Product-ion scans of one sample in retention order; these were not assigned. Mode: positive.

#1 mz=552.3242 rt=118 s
59.0634,30; 88.1118,133; 144.0505,55; 472.3876,36; 476.2140,20;
476.2393,258; 492.1659,142; 492.2011,24; 494.2278,77; 494.2536,139;
534.5215,102; 535.2772,51; 552.3221,1000

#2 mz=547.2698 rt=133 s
59.0636,93; 408.3052,16; 488.2889,26; 529.3508,73; 530.3661,18;
531.2706,136; 547.2658,1000

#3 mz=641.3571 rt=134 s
111.0909,494; 111.1240,24; 301.1424,39; 581.2292,36; 641.3531,1000

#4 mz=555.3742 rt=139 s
122.0711,189; 126.0336,15; 301.1432,17; 434.3060,282; 454.1873,29;
495.1758,24; 497.2785,42; 538.2943,12; 555.3729,1000

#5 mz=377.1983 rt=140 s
59.0618,112; 98.9758,54; 217.0531,140; 256.9635,1000; 261.0420,309;
295.1956,608; 295.2216,40; 317.1678,125; 317.2159,56

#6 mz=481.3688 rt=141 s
203.0361,15; 207.0317,22; 208.0285,14; 223.0607,21; 224.0640,30;
281.0455,35; 282.0514,52; 297.0737,24; 298.0809,36; 335.1807,19;
355.0816,11; 357.1699,11; 372.1097,21; 377.1802,16; 377.2379,76;
420.9604,48; 421.0338,12; 421.1989,25; 423.1815,33; 440.3221,17;
464.1326,49; 481.3645,1000

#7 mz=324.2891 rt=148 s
149.0229,1000; 205.0845,386; 223.1058,59; 279.0910,66; 279.1590,944;
282.1799,42; 324.2902,156

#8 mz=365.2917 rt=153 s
59.0623,121; 87.0562,55; 149.0237,401; 180.0893,53; 197.1023,65;
205.0853,160; 264.1319,53; 279.1648,136; 281.1982,55; 282.1422,77;
282.2060,44; 305.2314,1000; 306.2457,115; 320.2921,283; 347.2842,41;
348.2342,61

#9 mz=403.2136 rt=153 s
59.0637,25; 321.2096,491; 343.2017,82; 362.2423,27; 403.2113,1000

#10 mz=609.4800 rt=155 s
149.0221,49; 313.1379,63; 313.1514,194; 314.1425,283; 326.9831,48;
327.2262,1000; 331.1725,109; 331.2012,73; 505.2164,45; 549.2051,78;
549.2878,130; 551.2462,94; 551.3945,94; 591.4888,48; 609.4744,569

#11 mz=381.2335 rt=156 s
102.1269,408; 103.1311,167; 321.2108,1000; 322.2179,73; 381.2332,215

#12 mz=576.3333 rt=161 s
119.0849,249; 133.0698,57; 149.0226,64; 263.1270,114; 263.1410,71;
397.1995,199; 531.2730,1000; 576.3283,688

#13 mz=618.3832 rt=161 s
88.1127,227; 531.2622,27; 558.2192,18; 583.4057,9; 618.3794,1000

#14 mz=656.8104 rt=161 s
525.1788,69; 526.1837,48; 527.1809,78; 581.2429,261; 582.2476,90;
583.2487,361; 637.3051,869; 638.3117,45; 639.3124,1000; 640.3172,161;
654.3279,119; 656.8082,290

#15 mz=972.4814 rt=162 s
581.2418,127; 637.3056,1000; 638.3078,107; 654.3325,302; 972.4779,274

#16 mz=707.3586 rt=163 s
69.0475,25; 71.0613,131; 128.9565,12; 184.0714,101; 185.0766,34;
645.1533,9; 647.1534,18; 647.4731,18; 707.3609,1000

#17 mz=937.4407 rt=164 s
301.1419,369; 659.2862,982; 937.4427,1000

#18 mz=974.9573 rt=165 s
88.1113,82; 353.2717,218; 637.2994,1000; 637.3207,73; 654.3220,371;
675.2334,226; 696.3732,306; 850.7127,169; 854.3743,254; 882.1237,344;
913.0908,88; 914.0464,263; 914.7848,263; 915.0964,88; 974.9546,272

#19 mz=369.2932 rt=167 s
59.0630,76; 88.1127,160; 89.1149,49; 164.9529,98; 197.1302,47;
266.9803,173; 282.1793,52; 295.1554,44; 295.1838,49; 295.1968,126;
301.1483,174; 309.2104,1000; 324.3293,234; 327.0800,63; 352.2116,48;
352.2411,44

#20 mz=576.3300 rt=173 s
119.0854,237; 133.0688,78; 149.0229,60; 263.1246,96; 279.1597,53;
281.1677,46; 298.1909,41; 397.2083,124; 411.1831,59; 413.2867,69;
531.2757,1000; 559.3835,58; 576.3318,705

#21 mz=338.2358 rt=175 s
59.0628,1000; 60.0648,138; 60.0834,193; 149.0239,57; 255.1301,44

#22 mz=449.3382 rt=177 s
59.0625,429; 88.1088,18; 449.3374,1000

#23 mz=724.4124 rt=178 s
88.1134,148; 368.0150,8; 379.2838,22; 380.2894,36; 570.2244,36;
664.0858,44; 664.1513,17; 664.1949,17; 707.4506,17; 707.4731,17;
707.4944,17; 724.4104,1000

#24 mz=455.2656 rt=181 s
59.0613,56; 156.1046,41; 301.1345,55; 321.2089,1000; 335.2261,158;
335.2454,41; 354.2307,42; 395.2506,275; 414.2713,484; 420.3076,46;
438.3693,57; 455.2678,943

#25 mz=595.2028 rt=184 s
59.0631,182; 256.9623,19; 317.1155,263; 317.2074,24; 428.9591,16;
532.8820,27; 534.9693,12; 535.1217,50; 535.1913,17; 535.3301,47;
551.0386,12; 595.2031,1000

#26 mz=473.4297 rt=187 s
59.0615,592; 88.1120,945; 164.9197,39; 301.1460,331; 390.2164,60;
413.2564,158; 413.2755,41; 438.3779,255; 473.4329,1000

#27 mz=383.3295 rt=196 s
301.1418,448; 323.2240,1000; 383.3306,881

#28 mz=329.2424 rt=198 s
59.0618,31; 98.9846,146; 174.9931,69; 176.9857,25; 183.0684,16;
250.9979,47; 252.9906,29; 253.0069,27; 255.1234,18; 270.1364,11;
284.2881,45; 299.3084,16; 311.1963,12; 311.2809,10; 311.3232,19;
312.1157,12; 312.1964,19; 312.2878,10; 312.3071,13; 312.3194,12;
313.1451,19; 329.2431,1000

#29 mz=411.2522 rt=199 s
59.0609,44; 88.1090,78; 102.1384,33; 133.1432,30; 268.1312,43;
279.1485,44; 310.1713,104; 329.2441,656; 351.1517,95; 394.3705,39;
411.2506,1000

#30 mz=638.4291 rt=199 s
59.0626,136; 60.0419,7; 149.0265,5; 163.0789,26; 339.3007,43;
343.1537,12; 360.1792,21; 360.2062,14; 523.4579,10; 523.4783,39;
578.1849,38; 578.2228,27; 582.2547,38; 594.1364,11; 603.5257,16;
603.5498,37; 621.5430,17; 629.9796,11; 638.4290,1000

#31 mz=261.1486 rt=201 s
98.9762,1000; 99.9783,321; 140.0020,344; 140.9895,109; 141.0063,194;
158.9940,354; 159.0271,138; 159.0389,90; 159.9987,445; 160.0375,307;
177.0764,68; 183.1280,124; 200.0646,97; 201.0219,76; 201.0324,72;
201.0622,286; 219.1322,76; 219.9507,106; 220.0585,208; 226.1852,77;
244.1434,128; 244.1922,259

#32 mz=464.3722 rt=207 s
74.0980,688; 149.0217,29; 171.1415,43; 341.0211,33; 343.0193,100;
382.2958,47; 423.3122,147; 423.3301,129; 431.1021,100; 447.1035,51;
464.3655,1000

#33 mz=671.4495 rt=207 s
301.1425,107; 393.2943,1000; 671.4448,203

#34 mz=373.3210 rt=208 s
59.0632,203; 101.0621,65; 111.0482,117; 112.0474,111; 113.0526,55;
129.0549,276; 130.0590,130; 131.0589,166; 148.0751,55; 149.0721,60;
177.1287,62; 245.2159,61; 259.1918,56; 260.1930,94; 261.1888,75;
263.2353,151; 271.9386,341; 356.1078,195; 356.1246,149; 356.2566,68;
356.3152,78; 373.3195,1000

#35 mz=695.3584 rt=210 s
59.0630,49; 580.5379,706; 695.3618,1000

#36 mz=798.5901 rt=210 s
149.0229,161; 167.0338,51; 279.1589,92; 391.2841,1000; 408.3099,48;
798.5878,216

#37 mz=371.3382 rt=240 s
59.0634,49; 71.0867,48; 101.0598,156; 111.0441,290; 129.0545,1000;
147.0651,266; 241.1798,259; 259.1913,333

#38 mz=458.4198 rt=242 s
88.1129,927; 165.0953,38; 315.1783,92; 315.1935,55; 397.2886,67;
398.2946,243; 423.3088,93; 423.3668,53; 441.3235,330; 458.4194,1000

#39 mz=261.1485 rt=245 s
54.9883,97; 98.9752,1000; 99.9780,232; 140.0012,239; 141.0063,189;
149.0250,247; 158.9935,242; 159.0051,57; 159.0354,64; 159.9969,172;
160.0359,70; 160.0480,58; 201.0250,204; 201.0707,129; 201.1094,150;
226.1531,228

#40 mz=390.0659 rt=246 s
71.0878,74; 129.0538,243; 149.0254,845; 167.0337,527; 261.1548,79;
279.1530,430; 289.1960,99; 311.2748,77; 311.3010,129; 330.2491,79;
355.1679,110; 355.2065,82; 355.2570,82; 355.2771,174; 355.2932,412;
357.0616,110; 371.8959,84; 372.3181,286; 373.1780,225; 373.2693,188;
373.2910,169; 373.3210,1000

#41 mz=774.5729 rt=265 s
184.0728,999; 414.2692,51; 615.4975,78; 756.5528,1000

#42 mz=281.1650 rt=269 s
149.0230,523; 150.0261,757; 151.0278,1000; 205.0854,43; 206.0879,68;
207.0927,197; 281.1649,272

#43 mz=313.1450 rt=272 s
91.0547,664; 149.0226,1000; 205.0836,297; 239.0672,47; 271.9399,56

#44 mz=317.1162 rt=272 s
59.0632,17; 88.1147,31; 98.9768,36; 128.9557,22; 196.9472,27;
214.9529,12; 233.1561,12; 256.9663,224; 258.2513,13; 282.2531,46;
300.2194,38; 300.2647,16; 317.1137,1000

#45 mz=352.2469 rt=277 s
74.0977,1000; 270.2770,81; 279.0901,66; 352.2472,704

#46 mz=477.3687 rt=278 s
59.0630,261; 215.1425,93; 223.0541,116; 271.2068,123; 279.1142,238;
305.0298,116; 335.1765,469; 361.0970,293; 417.1581,1000; 477.3696,771

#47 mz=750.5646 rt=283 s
87.0564,9; 129.1016,44; 130.1069,7; 130.1578,7; 184.0726,120;
413.2726,10; 644.2986,11; 750.5623,1000

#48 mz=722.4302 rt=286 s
101.1076,9; 102.1283,201; 509.1838,9; 565.2496,8; 621.3116,156;
722.4293,1000

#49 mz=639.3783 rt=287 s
454.1282,54; 509.1861,90; 510.1892,233; 565.2471,43; 566.2519,224;
621.3067,41; 622.3129,1000

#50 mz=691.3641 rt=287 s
301.1414,323; 413.2672,1000

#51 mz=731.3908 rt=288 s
111.0919,347; 124.9958,18; 184.0718,208; 731.3967,1000

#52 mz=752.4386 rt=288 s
86.0959,23; 132.1380,540; 184.0743,117; 185.0777,22; 569.4492,40;
752.4412,1000

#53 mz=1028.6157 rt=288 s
565.2509,59; 621.3109,1000; 638.3395,359; 1028.6141,125

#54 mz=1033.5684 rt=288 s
413.2640,354; 643.2929,616; 1033.5646,1000

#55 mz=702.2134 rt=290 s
184.0731,79; 207.0317,21; 223.0635,86; 266.9982,68; 281.0510,102;
297.0825,64; 315.0945,19; 341.0189,156; 355.0710,356; 371.1019,401;
429.0894,262; 445.1219,276; 519.1390,28; 667.1752,101; 702.2120,1000

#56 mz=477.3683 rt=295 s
59.0629,366; 293.1480,24; 417.1602,20; 442.3321,17; 459.2325,17;
477.3691,1000

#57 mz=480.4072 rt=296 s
88.1128,1000; 89.1170,381; 90.1141,62; 167.9948,136; 174.1306,60;
372.9780,68; 414.2652,51; 420.3922,41; 439.3519,260; 439.3841,53;
445.3698,64; 462.2468,166; 462.3944,54; 462.4352,54; 463.4008,76

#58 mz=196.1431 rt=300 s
69.9630,198; 71.9432,87; 112.0522,78; 113.9512,931; 137.1076,196;
154.0670,97; 154.0946,174; 154.9769,1000; 179.0766,47; 179.1143,58;
196.1460,629

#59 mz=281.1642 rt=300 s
121.0288,40; 149.0231,618; 150.0266,760; 151.0281,1000; 206.0905,100;
207.0902,171; 281.1651,298

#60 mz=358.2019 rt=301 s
102.1274,46; 152.0687,48; 165.0683,59; 229.0406,64; 256.9630,349;
341.0945,1000; 341.2215,80; 341.3066,71; 341.3630,71; 358.1999,85

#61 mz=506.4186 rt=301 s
88.1133,1000; 116.1441,174; 377.1826,194; 433.2605,69; 489.3216,368

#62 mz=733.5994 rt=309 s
184.0741,415; 455.2998,72; 455.3183,106; 675.5420,1000; 697.5203,44

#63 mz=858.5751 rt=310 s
59.0636,11; 184.0744,16; 375.2924,13; 376.2971,10; 385.2677,26;
386.2733,22; 467.3701,12; 468.3863,16; 495.4385,10; 641.4457,7;
650.3884,7; 697.5128,11; 700.4715,19; 700.4879,49; 773.4920,16;
776.4888,43; 796.4786,15; 798.4360,16; 798.4829,35; 800.5859,138;
855.8533,14; 858.5701,1000

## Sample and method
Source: Homo sapiens
Material: HuH-7_Lok liver cell line cells
Medium: delipidated serum DMEM
Dose: 200 µM oleate for 24 h
Genotype: TM6SF2 knockdown (shRNA)
Strain: HuH-7_Lok
Treatment: BSA-oleate
Dataset: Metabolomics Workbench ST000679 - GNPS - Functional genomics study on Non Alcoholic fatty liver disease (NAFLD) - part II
